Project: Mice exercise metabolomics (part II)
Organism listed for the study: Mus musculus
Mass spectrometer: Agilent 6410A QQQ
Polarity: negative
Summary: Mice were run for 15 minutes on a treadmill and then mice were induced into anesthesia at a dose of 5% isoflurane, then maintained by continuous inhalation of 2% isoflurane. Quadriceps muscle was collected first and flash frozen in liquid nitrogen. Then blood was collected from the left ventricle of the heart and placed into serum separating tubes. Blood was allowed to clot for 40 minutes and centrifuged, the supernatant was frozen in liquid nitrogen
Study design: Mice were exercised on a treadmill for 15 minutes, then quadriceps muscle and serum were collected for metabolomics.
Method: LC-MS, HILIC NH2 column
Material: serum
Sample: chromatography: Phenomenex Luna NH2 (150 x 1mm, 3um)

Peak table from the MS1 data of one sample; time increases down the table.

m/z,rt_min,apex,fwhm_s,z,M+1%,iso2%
350.861,29.85,7.6e2,23,-,-,-
855.977,29.85,6.9e2,65,-,-,-
339.038,29.86,1.3e3,71,-,-,-
310.903,29.86,8.8e2,26,-,-,-
241.221,29.91,9.8e2,33,-,-,-
330.980,29.91,9.7e2,21,-,-,-
289.913,29.91,7.9e2,39,-,-,-
341.033,29.93,8.2e2,10,-,-,-
195.908,29.93,6.9e2,12,-,-,-
350.864,29.95,7.7e2,7,-,-,-
330.087,29.95,6.9e2,12,-,-,-
332.919,29.96,1.0e3,52,-,-,-
253.015,29.96,7.0e2,12,-,-,-
162.843,29.98,8.6e2,27,-,-,-
130.994,29.98,8.4e2,12,-,-,-
335.908,30.00,8.1e2,12,-,-,-
136.897,30.00,7.8e2,8,-,-,-
260.922,30.00,7.7e2,28,-,-,-
198.958,30.00,6.7e2,8,-,-,-
256.240,30.01,1.4e3,24,-,-,-
480.968,30.01,6.7e2,7,-,-,-
130.997,30.03,9.1e2,21,-,-,-
241.224,30.03,8.7e2,10,-,-,-
195.912,30.03,6.9e2,12,-,-,-
177.045,30.05,1.0e3,21,-,-,-
694.954,30.06,8.1e2,20,-,-,-
356.999,30.06,7.6e2,13,-,-,-
275.109,30.06,7.1e2,9,-,-,-
230.988,30.08,1.2e3,12,-,-,-
292.892,30.08,1.2e3,16,-,-,-
263.056,30.08,1.2e3,19,-,-,-
271.089,30.08,8.9e2,44,-,-,-
293.179,30.08,7.6e2,11,-,-,-
197.811,30.10,2.3e3,45,-,-,-
280.988,30.10,8.9e2,25,-,-,-
968.001,30.10,7.8e2,95,-,-,-
337.902,30.10,7.5e2,20,-,-,-
235.187,30.11,1.3e3,9,-,-,-
417.075,30.11,1.3e3,56,-,-,-
211.936,30.11,7.6e2,41,-,-,-
330.083,30.11,7.3e2,11,-,-,-
234.923,30.13,1.8e3,16,-,-,-
195.815,30.13,1.8e3,10,-,-,-
311.912,30.13,7.9e2,24,-,-,-
257.821,30.13,7.7e2,28,-,-,-
193.058,30.15,1.8e3,10,-,-,-
234.006,30.15,9.9e2,30,-,-,-
313.912,30.15,9.3e2,31,-,-,-
345.096,30.15,8.1e2,8,-,-,-
880.024,30.16,6.6e2,40,-,-,-
214.919,30.18,9.7e2,21,-,-,-
345.092,30.18,8.5e2,21,-,-,-
59.017,30.21,1.1e3,43,-,-,-
338.898,30.21,7.8e2,52,-,-,-
352.864,30.21,6.8e2,13,-,-,-
143.109,30.25,1.5e3,19,-,-,-
173.959,30.25,1.1e3,9,-,-,-
594.966,30.25,8.0e2,95,-,-,-
326.033,30.26,7.2e2,11,-,-,-
171.142,30.28,1.8e3,29,-,-,-
115.079,30.28,1.8e3,86,-,-,-
225.083,30.28,8.4e2,15,-,-,-
136.896,30.28,8.3e2,26,-,-,-
366.894,30.28,7.3e2,10,-,-,-
312.908,30.30,2.2e3,7,-,-,-
330.922,30.30,1.9e3,58,-,-,-
287.913,30.30,1.7e3,42,-,-,-
195.905,30.30,9.4e2,10,-,-,-
199.173,30.31,1.3e3,63,-,-,-
235.183,30.31,1.2e3,10,-,-,-
136.937,30.31,1.2e3,7,-,-,-
197.813,30.33,1.8e3,12,-,-,-
257.926,30.33,1.0e3,13,-,-,-
325.020,30.35,1.4e3,10,-,-,-
199.806,30.35,1.0e3,26,-,-,-
280.984,30.35,8.8e2,14,-,-,-
136.893,30.35,8.0e2,7,-,-,-
356.995,30.35,7.7e2,32,-,-,-
313.909,30.35,7.2e2,24,-,-,-
275.110,30.35,6.7e2,14,-,-,-
271.161,30.36,1.0e3,25,-,-,-
311.916,30.36,7.6e2,14,-,-,-
208.075,30.38,1.7e3,25,-,-,-
256.239,30.38,1.2e3,25,-,-,-
209.938,30.40,1.6e3,8,-,-,-
160.845,30.40,1.0e3,30,-,-,-
162.843,30.40,8.8e2,7,-,-,-
174.961,30.40,8.4e2,7,-,-,-
350.863,30.40,6.7e2,27,-,-,-
195.815,30.41,1.5e3,7,-,-,-
310.904,30.41,9.3e2,23,-,-,-
241.222,30.41,6.8e2,15,-,-,-
129.094,30.43,1.2e3,33,-,-,-
494.971,30.43,8.6e2,36,-,-,-
146.028,30.43,6.7e2,6,-,-,-
136.941,30.45,1.4e3,5,-,-,-
292.895,30.45,1.2e3,41,-,-,-
997.014,30.45,1.2e3,121,-,-,-
325.022,30.46,1.6e3,8,-,-,-
235.185,30.46,1.5e3,22,-,-,-
329.096,30.46,8.9e2,14,-,-,-
280.986,30.46,7.8e2,9,-,-,-
275.108,30.50,7.6e2,11,-,-,-
135.972,30.50,7.1e2,7,-,-,-
310.903,30.51,8.1e2,18,-,-,-
284.272,30.53,7.4e2,20,-,-,-
195.036,30.55,7.5e2,13,-,-,-
174.959,30.56,1.2e3,17,-,-,-
280.989,30.56,8.9e2,14,-,-,-
345.096,30.56,8.2e2,10,-,-,-
230.991,30.58,8.7e2,13,-,-,-
329.099,30.58,7.6e2,33,-,-,-
190.018,30.58,7.3e2,30,-,-,-
257.930,30.58,7.2e2,13,-,-,-
211.068,30.60,7.1e2,6,-,-,-
365.034,30.60,6.8e2,69,-,-,-
263.058,30.61,1.7e3,31,-,-,-
234.008,30.61,8.4e2,9,-,-,-
234.924,30.63,2.0e3,15,-,-,-
330.975,30.63,1.1e3,24,-,-,-
233.926,30.65,1.9e3,10,-,-,-
209.070,30.65,1.1e3,12,-,-,-
241.218,30.65,7.6e2,8,-,-,-
233.044,30.65,6.7e2,10,-,-,-
339.031,30.66,1.1e3,6,-,-,-
967.998,30.66,8.2e2,19,-,-,-
209.936,30.68,1.7e3,18,-,-,-
272.882,30.68,1.4e3,7,-,-,-
855.983,30.68,7.1e2,16,-,-,-
143.110,30.70,1.9e3,22,-,-,-
193.057,30.70,1.8e3,25,-,-,-
644.962,30.70,8.6e2,110,-,-,-
130.994,30.70,7.9e2,13,-,-,-
211.932,30.70,6.9e2,8,-,-,-
136.892,30.70,6.8e2,15,-,-,-
197.809,30.71,1.9e3,7,-,-,-
265.150,30.71,1.9e3,8,-,-,-
314.907,30.71,1.3e3,30,-,-,-
214.915,30.71,8.5e2,6,-,-,-
180.992,30.71,8.1e2,6,-,-,-
255.823,30.71,6.6e2,6,-,-,-
1033.987,30.73,1.3e3,5,-,-,-
1031.975,30.73,1.2e3,3,-,-,-
705.990,30.73,9.8e2,4,-,-,-
193.056,30.85,1.9e3,27,-,-,-
325.021,30.85,1.8e3,8,-,-,-
418.078,30.85,7.0e2,5,-,-,-
330.919,30.86,1.9e3,8,-,-,-
1040.038,30.86,1.9e3,13,-,-,-
417.074,30.86,1.3e3,9,-,-,-
806.993,30.86,1.2e3,10,-,-,-
705.992,30.86,1.2e3,6,-,-,-
1031.978,30.86,9.9e2,4,-,-,-
332.920,30.86,8.7e2,21,-,-,-
311.910,30.86,7.8e2,12,-,-,-
331.097,30.86,6.7e2,12,-,-,-
334.150,30.88,8.9e2,11,-,-,-
233.928,30.90,2.1e3,28,-,-,-
336.901,30.90,2.0e3,8,-,-,-
364.890,30.90,1.1e3,12,-,-,-
227.203,30.90,1.0e3,11,-,-,-
234.926,30.91,1.9e3,29,-,-,-
195.813,30.91,1.5e3,8,-,-,-
235.184,30.91,1.3e3,8,-,-,-
162.841,30.91,8.7e2,19,-,-,-
59.016,30.91,8.5e2,8,-,-,-
271.160,30.91,8.5e2,21,-,-,-
121.035,30.91,7.2e2,5,-,-,-
143.109,30.93,1.7e3,8,-,-,-
174.958,30.93,9.7e2,28,-,-,-
330.977,30.93,7.0e2,12,-,-,-
271.085,30.93,6.9e2,7,-,-,-
185.154,30.93,6.8e2,7,-,-,-
330.923,30.95,1.6e3,10,-,-,-
263.059,30.95,1.4e3,25,-,-,-
199.175,30.95,1.2e3,12,-,-,-
129.096,30.95,9.4e2,27,-,-,-
211.068,30.95,6.9e2,27,-,-,-
208.074,30.96,1.8e3,16,-,-,-
314.908,30.96,1.0e3,10,-,-,-
160.844,30.96,8.2e2,12,-,-,-
130.996,30.98,1.0e3,13,-,-,-
141.020,30.98,7.2e2,27,-,-,-
336.905,31.00,2.3e3,6,-,-,-
357.001,31.00,8.2e2,10,-,-,-
199.808,31.01,1.2e3,67,-,-,-
214.917,31.01,8.4e2,12,-,-,-
241.221,31.03,7.2e2,15,-,-,-
330.084,31.03,7.0e2,12,-,-,-
209.941,31.05,1.5e3,10,-,-,-
292.895,31.06,1.0e3,18,-,-,-
430.981,31.08,7.9e2,16,-,-,-
209.937,31.10,1.6e3,70,-,-,-
259.925,31.10,8.3e2,24,-,-,-
311.915,31.10,7.6e2,17,-,-,-
336.901,31.11,2.1e3,70,-,-,-
265.152,31.11,1.6e3,41,-,-,-
292.899,31.11,1.1e3,6,-,-,-
396.867,31.11,8.8e2,47,-,-,-
350.864,31.11,7.7e2,17,-,-,-
